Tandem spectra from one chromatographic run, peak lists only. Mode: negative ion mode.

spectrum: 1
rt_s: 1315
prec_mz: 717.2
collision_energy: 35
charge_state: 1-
m_z: [271.1, 433.1, 434.2, 457.2, 595.0, 596.1, 670.2, 671.1]
y: [2, 48, 10, 2, 100, 23, 1, 3]

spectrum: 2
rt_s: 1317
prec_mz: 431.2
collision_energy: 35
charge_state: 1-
m_z: [130.7, 143.0, 149.1, 160.9, 178.9, 179.9, 224.9, 225.9, 271.2, 347.9, 385.1, 386.1]
y: [2, 7, 1, 6, 100, 6, 50, 3, 1, 1, 15, 2]

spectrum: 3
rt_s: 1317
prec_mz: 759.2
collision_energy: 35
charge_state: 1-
m_z: [306.1, 307.2, 433.1, 519.1, 520.2, 549.0, 550.1, 561.1, 579.1, 580.1, 609.1, 621.1, 622.1, 639.0, 640.0, 651.2, 652.1, 669.0, 670.1, 723.2, 741.1, 742.1]
y: [3, 2, 2, 60, 15, 79, 22, 2, 33, 9, 2, 19, 5, 100, 28, 18, 5, 23, 5, 3, 20, 3]

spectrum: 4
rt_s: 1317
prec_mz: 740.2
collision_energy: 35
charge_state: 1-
m_z: [254.1, 271.0, 272.1, 288.0, 306.0, 307.0, 351.1, 433.1, 434.0, 577.9, 579.0, 595.1, 611.0, 621.4, 651.1, 692.7, 693.8, 716.5, 721.9]
y: [4, 1, 5, 4, 100, 9, 2, 7, 1, 3, 1, 2, 2, 1, 2, 3, 2, 2, 3]

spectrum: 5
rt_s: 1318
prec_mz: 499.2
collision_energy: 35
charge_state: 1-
m_z: [247.0, 316.8, 323.1, 335.2, 336.1, 337.0, 338.1, 363.0, 410.2, 419.1, 422.1, 431.0, 439.5, 442.7, 451.0, 451.8, 453.0, 453.9, 455.0, 456.0, 480.2, 481.0]
y: [2, 2, 2, 5, 2, 2, 7, 2, 2, 100, 2, 2, 3, 2, 5, 2, 9, 4, 3, 3, 4, 2]

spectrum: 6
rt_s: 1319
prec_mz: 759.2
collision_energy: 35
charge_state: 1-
m_z: [306.1, 307.0, 519.1, 520.1, 549.1, 550.2, 561.1, 579.1, 580.1, 591.1, 621.1, 622.1, 633.1, 639.0, 640.1, 651.1, 652.1, 669.0, 670.1, 723.1, 741.0, 742.1]
y: [1, 1, 57, 15, 78, 20, 4, 39, 11, 3, 16, 6, 2, 100, 22, 17, 5, 21, 6, 4, 20, 6]

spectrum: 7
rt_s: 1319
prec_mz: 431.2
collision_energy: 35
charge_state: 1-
m_z: [131.0, 143.0, 148.9, 160.9, 179.0, 179.9, 223.0, 225.0, 225.9, 265.1, 347.9, 363.0, 385.0, 386.2]
y: [2, 8, 2, 8, 100, 3, 2, 53, 4, 4, 2, 3, 19, 1]

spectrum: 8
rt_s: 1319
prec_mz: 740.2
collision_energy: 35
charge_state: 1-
m_z: [254.0, 271.0, 271.9, 288.0, 306.0, 307.1, 433.0, 577.8, 651.0, 692.8, 694.2, 695.0, 716.4, 717.1, 721.6, 723.0]
y: [5, 3, 5, 3, 100, 9, 2, 2, 3, 1, 1, 1, 3, 2, 2, 1]

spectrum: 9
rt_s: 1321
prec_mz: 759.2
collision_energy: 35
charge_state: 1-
m_z: [519.1, 520.2, 531.1, 549.1, 550.2, 561.2, 579.1, 580.2, 603.0, 609.2, 621.1, 622.2, 639.0, 640.1, 651.1, 652.2, 669.0, 670.2, 681.3, 723.1, 741.1, 742.1]
y: [61, 15, 1, 74, 20, 2, 34, 10, 2, 2, 18, 5, 100, 22, 18, 5, 20, 5, 1, 3, 18, 5]

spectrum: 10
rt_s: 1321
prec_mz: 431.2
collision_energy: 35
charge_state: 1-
m_z: [143.0, 149.0, 161.0, 178.9, 180.1, 223.2, 224.9, 225.8, 265.3, 304.1, 348.0, 363.2, 385.0, 386.1]
y: [7, 1, 9, 100, 6, 3, 52, 3, 2, 1, 1, 1, 19, 4]

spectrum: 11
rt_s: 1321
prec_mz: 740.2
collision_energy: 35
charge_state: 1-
m_z: [253.9, 272.0, 288.1, 306.0, 307.1, 433.1, 467.9, 578.0, 611.0, 651.1, 692.7, 693.9, 716.5, 717.3, 721.9]
y: [5, 6, 3, 100, 11, 3, 1, 2, 1, 2, 1, 2, 2, 1, 2]

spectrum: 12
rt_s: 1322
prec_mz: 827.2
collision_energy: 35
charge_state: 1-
m_z: [541.0, 571.0, 583.0, 600.8, 642.9, 660.8, 661.4, 690.8, 759.1, 780.2, 780.8]
y: [42, 7, 6, 2, 2, 100, 2, 2, 14, 11, 56]

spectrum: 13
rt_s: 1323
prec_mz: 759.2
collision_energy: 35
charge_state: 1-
m_z: [519.1, 520.2, 531.0, 549.1, 550.1, 561.1, 579.1, 580.1, 591.2, 609.1, 621.1, 622.2, 633.2, 639.0, 640.0, 651.1, 652.1, 669.1, 670.2, 723.1, 741.0, 742.1]
y: [53, 16, 2, 80, 18, 2, 34, 11, 1, 2, 19, 5, 1, 100, 27, 20, 7, 25, 7, 2, 20, 5]

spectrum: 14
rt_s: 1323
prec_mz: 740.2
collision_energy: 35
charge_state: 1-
m_z: [254.1, 272.0, 288.1, 306.0, 307.1, 433.1, 468.1, 577.9, 611.0, 621.3, 692.9, 717.1, 721.8]
y: [4, 4, 3, 100, 6, 2, 1, 2, 1, 2, 1, 2, 3]

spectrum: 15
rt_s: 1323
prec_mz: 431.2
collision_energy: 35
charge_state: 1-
m_z: [131.0, 143.0, 160.9, 178.9, 180.0, 224.8, 225.8, 265.1, 267.1, 269.1, 307.2, 342.3, 348.0, 351.1, 363.1, 364.1, 383.4, 385.1, 386.1, 411.0]
y: [1, 9, 6, 100, 5, 47, 2, 3, 2, 1, 1, 1, 4, 6, 6, 1, 1, 39, 8, 1]

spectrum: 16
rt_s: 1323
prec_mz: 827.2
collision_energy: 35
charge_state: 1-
m_z: [541.0, 571.0, 583.0, 601.0, 643.1, 660.7, 690.7, 759.1, 778.9, 780.1, 780.8]
y: [42, 9, 7, 2, 1, 100, 2, 15, 2, 9, 58]

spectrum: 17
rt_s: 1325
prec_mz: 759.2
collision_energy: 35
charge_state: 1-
m_z: [519.1, 520.2, 531.0, 549.1, 550.1, 561.1, 579.1, 580.1, 591.1, 603.0, 621.1, 622.2, 633.2, 639.1, 640.1, 651.2, 652.3, 669.0, 670.1, 723.1, 741.1, 742.2]
y: [53, 16, 2, 74, 21, 2, 29, 11, 2, 1, 21, 6, 1, 100, 26, 16, 6, 17, 5, 3, 17, 5]

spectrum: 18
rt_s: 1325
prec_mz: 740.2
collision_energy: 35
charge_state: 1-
m_z: [254.1, 271.4, 272.0, 288.0, 306.0, 307.1, 433.2, 611.0, 651.3, 692.8, 721.9]
y: [5, 1, 5, 4, 100, 8, 2, 1, 1, 1, 2]

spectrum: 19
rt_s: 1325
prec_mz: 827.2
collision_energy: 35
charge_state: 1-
m_z: [541.0, 571.0, 582.6, 583.2, 600.9, 624.9, 660.7, 702.8, 759.0, 779.0, 780.7, 781.4]
y: [36, 8, 1, 4, 2, 1, 100, 1, 15, 4, 65, 1]

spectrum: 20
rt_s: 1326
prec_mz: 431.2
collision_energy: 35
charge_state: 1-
m_z: [142.9, 160.9, 178.9, 180.0, 207.1, 222.9, 224.9, 225.9, 269.3, 271.0, 304.0, 347.8, 351.1, 363.2, 364.2, 372.2, 373.1, 384.0, 385.0, 386.1, 386.8, 412.6]
y: [10, 7, 100, 5, 4, 2, 56, 3, 2, 2, 6, 8, 11, 31, 5, 2, 3, 3, 83, 16, 4, 4]

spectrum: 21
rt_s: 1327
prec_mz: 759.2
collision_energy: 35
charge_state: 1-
m_z: [519.1, 520.1, 531.4, 549.1, 550.2, 561.1, 579.1, 580.1, 591.2, 603.2, 609.2, 621.1, 622.2, 639.0, 640.0, 651.1, 652.1, 669.1, 670.1, 723.2, 741.0, 742.2]
y: [59, 14, 1, 67, 18, 2, 29, 9, 1, 1, 2, 18, 4, 100, 19, 17, 5, 18, 7, 2, 18, 6]

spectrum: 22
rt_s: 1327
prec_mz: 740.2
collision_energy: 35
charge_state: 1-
m_z: [254.0, 272.0, 287.9, 306.0, 307.0, 433.2, 468.1, 578.1, 722.0]
y: [5, 5, 4, 100, 8, 1, 1, 1, 1]

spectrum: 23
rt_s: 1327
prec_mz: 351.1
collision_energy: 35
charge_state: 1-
m_z: [101.0, 113.0, 175.0, 209.1, 231.0, 249.0, 250.1, 266.9, 291.0, 291.9, 292.9, 294.8, 297.0, 305.1, 306.0, 307.0, 315.0, 333.0, 334.1]
y: [4, 7, 3, 4, 14, 100, 9, 2, 1, 1, 10, 2, 2, 19, 4, 1, 2, 18, 3]

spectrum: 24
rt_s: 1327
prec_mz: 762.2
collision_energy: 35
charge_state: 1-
m_z: [328.0, 329.1, 519.1, 520.1, 521.2, 549.1, 550.1, 551.1, 579.0, 580.1, 581.1, 622.2, 639.1, 640.1, 641.1, 642.1, 652.1, 669.5, 670.2, 671.1, 742.1, 743.1]
y: [100, 6, 11, 28, 9, 12, 44, 12, 4, 20, 7, 12, 17, 93, 19, 4, 11, 6, 17, 5, 20, 6]

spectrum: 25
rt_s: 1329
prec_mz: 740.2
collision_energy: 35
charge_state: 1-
m_z: [254.0, 272.1, 288.0, 306.0, 307.1, 433.1, 577.9, 610.9, 692.8, 721.9]
y: [3, 3, 3, 100, 8, 2, 1, 1, 1, 1]

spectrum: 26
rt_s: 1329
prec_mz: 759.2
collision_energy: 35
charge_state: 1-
m_z: [433.2, 519.1, 520.2, 549.2, 550.2, 561.2, 579.1, 580.2, 591.2, 594.9, 609.2, 621.1, 622.1, 639.1, 640.0, 651.1, 652.2, 669.1, 670.1, 723.2, 741.1, 742.2]
y: [3, 58, 10, 74, 16, 2, 32, 9, 2, 1, 2, 20, 5, 100, 24, 15, 3, 19, 3, 2, 18, 9]

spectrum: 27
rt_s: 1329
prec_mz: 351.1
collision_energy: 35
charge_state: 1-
m_z: [101.0, 113.0, 157.0, 175.0, 209.1, 231.0, 249.0, 250.0, 267.1, 291.1, 292.9, 297.0, 305.1, 306.1, 333.0, 333.9]
y: [3, 10, 1, 4, 2, 8, 100, 7, 2, 3, 8, 1, 19, 3, 18, 3]

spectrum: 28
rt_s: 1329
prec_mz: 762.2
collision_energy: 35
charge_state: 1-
m_z: [253.0, 294.0, 328.0, 329.0, 519.1, 520.1, 521.1, 549.2, 550.1, 551.1, 579.2, 580.1, 581.1, 622.1, 639.1, 640.0, 641.1, 652.1, 669.5, 670.1, 742.1, 743.2]
y: [2, 3, 100, 7, 4, 14, 3, 8, 20, 5, 2, 9, 2, 4, 9, 41, 8, 5, 4, 8, 8, 4]

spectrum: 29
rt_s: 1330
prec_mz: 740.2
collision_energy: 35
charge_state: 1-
m_z: [254.1, 272.0, 287.9, 306.0, 307.1, 468.0, 693.0]
y: [4, 5, 4, 100, 8, 2, 1]

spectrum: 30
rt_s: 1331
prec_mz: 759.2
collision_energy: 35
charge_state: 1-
m_z: [306.0, 433.1, 519.1, 520.1, 549.0, 550.1, 561.1, 579.2, 580.2, 595.1, 621.1, 622.1, 639.0, 640.1, 651.0, 652.1, 669.0, 670.0, 712.8, 723.2, 741.0, 742.2]
y: [3, 4, 54, 13, 74, 18, 2, 31, 9, 4, 19, 3, 100, 20, 15, 4, 20, 4, 2, 3, 19, 7]

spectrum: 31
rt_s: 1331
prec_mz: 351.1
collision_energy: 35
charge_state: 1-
m_z: [101.0, 112.9, 175.0, 209.0, 231.0, 249.0, 250.0, 267.0, 291.0, 292.9, 305.1, 306.0, 307.1, 333.0, 334.2]
y: [3, 9, 4, 2, 10, 100, 11, 3, 2, 8, 22, 4, 1, 20, 2]

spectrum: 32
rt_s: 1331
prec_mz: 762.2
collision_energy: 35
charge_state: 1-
m_z: [294.0, 328.0, 329.1, 519.2, 520.2, 549.3, 550.1, 551.2, 579.2, 580.0, 622.1, 639.1, 640.1, 641.1, 652.2, 669.1, 670.1, 671.1, 714.8, 717.0, 742.2, 743.2]
y: [3, 100, 7, 3, 6, 3, 9, 2, 1, 4, 2, 3, 18, 5, 3, 1, 5, 1, 1, 1, 4, 2]

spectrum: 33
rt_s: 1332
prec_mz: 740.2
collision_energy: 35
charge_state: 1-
m_z: [254.0, 272.0, 288.0, 306.0, 306.9, 433.0, 467.9, 578.0, 611.0, 692.9, 694.1, 721.8]
y: [4, 4, 2, 100, 10, 1, 1, 1, 1, 1, 1, 1]

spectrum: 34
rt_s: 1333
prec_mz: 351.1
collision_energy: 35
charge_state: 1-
m_z: [100.9, 112.9, 157.0, 174.9, 209.3, 231.0, 249.0, 250.1, 267.0, 291.1, 291.9, 292.9, 297.0, 305.2, 306.0, 333.0, 334.1]
y: [3, 9, 1, 4, 1, 11, 100, 10, 2, 2, 3, 6, 1, 29, 3, 18, 3]

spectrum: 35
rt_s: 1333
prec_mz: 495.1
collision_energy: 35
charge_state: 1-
m_z: [448.9, 450.0, 477.2]
y: [100, 2, 1]

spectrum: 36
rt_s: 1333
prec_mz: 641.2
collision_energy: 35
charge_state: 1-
m_z: [433.2, 461.0, 475.1, 476.2, 477.1, 478.1, 479.1, 519.2, 520.1, 521.2, 549.2, 580.5, 594.6, 595.9, 597.2, 623.2]
y: [67, 4, 6, 2, 5, 1, 2, 2, 1, 1, 2, 1, 100, 4, 3, 2]

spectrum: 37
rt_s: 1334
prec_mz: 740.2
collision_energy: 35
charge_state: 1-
m_z: [254.0, 272.1, 288.0, 306.0, 307.0, 433.1, 468.0, 577.8, 611.0, 692.0, 693.0, 716.6, 721.9]
y: [6, 5, 4, 100, 9, 4, 1, 1, 1, 1, 2, 1, 2]

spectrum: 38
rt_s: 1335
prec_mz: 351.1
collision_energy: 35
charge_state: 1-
m_z: [101.0, 113.0, 175.0, 209.0, 231.0, 249.0, 250.0, 267.1, 291.0, 292.9, 305.1, 306.0, 307.2, 333.0, 334.1]
y: [3, 8, 4, 3, 10, 100, 10, 3, 2, 7, 44, 3, 1, 20, 2]

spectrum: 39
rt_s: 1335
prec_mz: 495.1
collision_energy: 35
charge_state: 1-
m_z: [449.0, 450.1]
y: [100, 1]

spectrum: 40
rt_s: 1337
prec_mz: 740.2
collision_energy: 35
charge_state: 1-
m_z: [254.1, 272.0, 288.0, 306.0, 307.1, 433.1, 577.9, 610.9, 692.7]
y: [5, 4, 3, 100, 9, 4, 1, 2, 3]

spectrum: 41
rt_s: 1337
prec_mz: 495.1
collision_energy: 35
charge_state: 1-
m_z: [448.9, 449.9]
y: [100, 1]

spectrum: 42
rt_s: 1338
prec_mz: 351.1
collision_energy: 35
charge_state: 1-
m_z: [101.0, 112.9, 156.9, 174.9, 209.1, 231.1, 249.0, 250.1, 266.9, 290.8, 292.7, 293.9, 294.9, 305.1, 306.0, 315.1, 333.0, 334.1]
y: [3, 9, 1, 4, 4, 9, 100, 8, 3, 2, 13, 1, 1, 91, 4, 2, 18, 2]

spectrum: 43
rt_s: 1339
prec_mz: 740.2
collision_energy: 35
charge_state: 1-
m_z: [254.0, 271.8, 287.9, 306.0, 307.1, 433.0, 434.1, 578.0, 610.9, 692.8, 693.7, 717.2, 722.0]
y: [6, 5, 4, 100, 9, 7, 2, 2, 2, 2, 2, 2, 1]

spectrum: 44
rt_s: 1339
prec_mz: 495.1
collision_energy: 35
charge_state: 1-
m_z: [448.9, 450.0, 451.1, 475.0]
y: [100, 1, 1, 2]

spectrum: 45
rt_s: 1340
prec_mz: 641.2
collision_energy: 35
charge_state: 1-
m_z: [433.0, 475.1, 476.2, 477.0, 594.6, 595.9, 597.1, 598.3, 623.6]
y: [75, 6, 1, 4, 100, 5, 5, 1, 1]

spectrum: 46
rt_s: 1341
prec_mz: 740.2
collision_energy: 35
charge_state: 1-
m_z: [254.0, 272.1, 287.9, 306.0, 307.1, 433.1, 434.1, 578.0, 610.9, 692.9, 693.7, 716.4, 721.9]
y: [5, 4, 3, 100, 10, 8, 1, 2, 2, 2, 2, 2, 2]

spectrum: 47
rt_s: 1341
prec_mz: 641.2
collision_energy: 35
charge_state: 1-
m_z: [433.0, 461.0, 474.9, 476.1, 477.0, 594.6, 595.8, 597.0, 598.0, 621.1, 623.1]
y: [73, 1, 7, 2, 2, 100, 5, 4, 2, 1, 2]

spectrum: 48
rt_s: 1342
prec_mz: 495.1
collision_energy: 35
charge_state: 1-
m_z: [449.0, 449.9, 451.0, 475.1, 476.1, 477.2]
y: [100, 2, 2, 3, 1, 3]

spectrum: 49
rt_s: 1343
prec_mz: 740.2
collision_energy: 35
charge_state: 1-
m_z: [254.1, 271.0, 272.1, 273.1, 288.0, 306.0, 307.1, 433.1, 434.2, 578.0, 610.9, 692.9, 693.9, 715.7, 716.7, 721.9]
y: [5, 1, 5, 1, 3, 100, 8, 10, 1, 1, 2, 2, 2, 2, 4, 2]

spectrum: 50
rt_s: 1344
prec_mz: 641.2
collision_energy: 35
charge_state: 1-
m_z: [433.1, 475.1, 476.0, 477.0, 551.0, 594.1, 594.7, 595.9, 597.2, 598.3, 623.1]
y: [85, 8, 2, 4, 2, 13, 100, 5, 8, 1, 3]

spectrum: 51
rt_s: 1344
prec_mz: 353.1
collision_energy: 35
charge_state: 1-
m_z: [179.0, 190.9, 192.0, 249.0, 250.0, 294.8, 306.1, 333.0]
y: [4, 100, 7, 8, 1, 1, 3, 2]

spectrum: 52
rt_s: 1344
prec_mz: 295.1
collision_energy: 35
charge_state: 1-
m_z: [113.1, 164.7, 167.0, 174.9, 178.0, 211.9, 218.8, 221.0, 223.4, 230.9, 234.2, 249.1, 250.1, 250.9, 252.2, 253.1, 259.1, 266.1, 275.1, 277.1, 279.2, 280.1]
y: [2, 2, 3, 5, 3, 3, 5, 2, 3, 3, 9, 100, 20, 6, 5, 4, 2, 3, 2, 5, 2, 2]

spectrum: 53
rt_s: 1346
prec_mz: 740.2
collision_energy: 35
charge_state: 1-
m_z: [254.1, 272.1, 287.9, 306.0, 307.0, 433.1, 434.1, 578.0, 611.0, 692.8, 716.7]
y: [3, 4, 5, 100, 8, 6, 1, 1, 2, 1, 4]

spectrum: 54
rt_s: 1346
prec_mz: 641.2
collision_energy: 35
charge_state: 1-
m_z: [433.0, 461.0, 475.1, 476.2, 477.0, 479.1, 593.1, 594.7, 595.8, 597.0, 598.2]
y: [70, 1, 8, 2, 2, 1, 1, 100, 5, 5, 2]

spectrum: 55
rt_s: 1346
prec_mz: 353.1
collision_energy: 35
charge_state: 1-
m_z: [173.0, 179.0, 191.0, 192.0, 249.0, 249.9, 306.2, 333.0]
y: [1, 4, 100, 6, 7, 1, 2, 1]

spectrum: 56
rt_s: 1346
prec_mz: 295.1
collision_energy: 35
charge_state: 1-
m_z: [164.0, 164.7, 180.1, 190.9, 199.9, 202.1, 219.0, 220.3, 223.0, 226.9, 228.0, 234.2, 236.8, 247.0, 249.0, 249.9, 251.0, 253.0, 258.4, 275.8, 278.8, 279.7]
y: [4, 6, 4, 5, 5, 3, 4, 3, 2, 4, 3, 5, 3, 7, 100, 6, 10, 7, 4, 2, 2, 5]

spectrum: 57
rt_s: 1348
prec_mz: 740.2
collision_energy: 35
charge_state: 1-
m_z: [254.1, 272.2, 288.0, 306.0, 307.1, 433.0, 577.9, 611.1, 692.8, 694.0, 715.9, 716.7, 722.0]
y: [7, 4, 3, 100, 10, 6, 2, 2, 1, 2, 1, 2, 1]

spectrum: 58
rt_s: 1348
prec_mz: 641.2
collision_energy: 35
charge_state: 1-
m_z: [271.2, 433.1, 475.1, 476.0, 477.2, 593.0, 594.6, 595.8, 597.0, 598.2, 623.4]
y: [2, 67, 14, 3, 2, 1, 100, 7, 6, 1, 1]

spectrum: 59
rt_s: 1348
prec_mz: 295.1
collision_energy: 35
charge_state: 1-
m_z: [160.9, 163.0, 164.9, 166.5, 188.6, 200.1, 202.0, 207.8, 210.8, 217.9, 220.4, 221.1, 223.0, 225.9, 226.9, 232.1, 249.1, 250.1, 250.9, 258.1, 275.0, 279.1]
y: [2, 5, 15, 4, 2, 4, 7, 2, 5, 2, 7, 8, 9, 8, 10, 7, 100, 37, 8, 5, 4, 8]

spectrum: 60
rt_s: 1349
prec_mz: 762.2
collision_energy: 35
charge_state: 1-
m_z: [253.0, 294.0, 328.0, 329.0, 600.0, 640.1, 670.1, 694.8, 715.0, 715.9, 716.9, 740.9]
y: [2, 5, 100, 12, 1, 2, 1, 1, 4, 4, 1, 1]

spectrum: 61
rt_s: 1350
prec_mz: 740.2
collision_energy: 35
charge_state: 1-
m_z: [254.0, 271.9, 288.0, 306.0, 307.0, 433.0, 577.8, 610.9, 692.8, 694.0, 715.8, 717.0, 721.9]
y: [5, 7, 4, 100, 10, 5, 2, 3, 1, 1, 1, 1, 3]

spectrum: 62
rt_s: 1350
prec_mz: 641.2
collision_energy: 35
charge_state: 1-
m_z: [271.1, 433.1, 475.0, 476.0, 477.0, 594.0, 594.7, 595.8, 597.1, 598.1, 623.3]
y: [3, 89, 19, 3, 2, 13, 100, 13, 9, 2, 1]

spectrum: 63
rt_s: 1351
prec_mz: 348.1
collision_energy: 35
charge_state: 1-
m_z: [207.0, 208.1, 278.9, 290.9, 304.0, 305.0]
y: [93, 4, 2, 19, 100, 8]

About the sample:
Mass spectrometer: Thermo Scientific LTQ FT
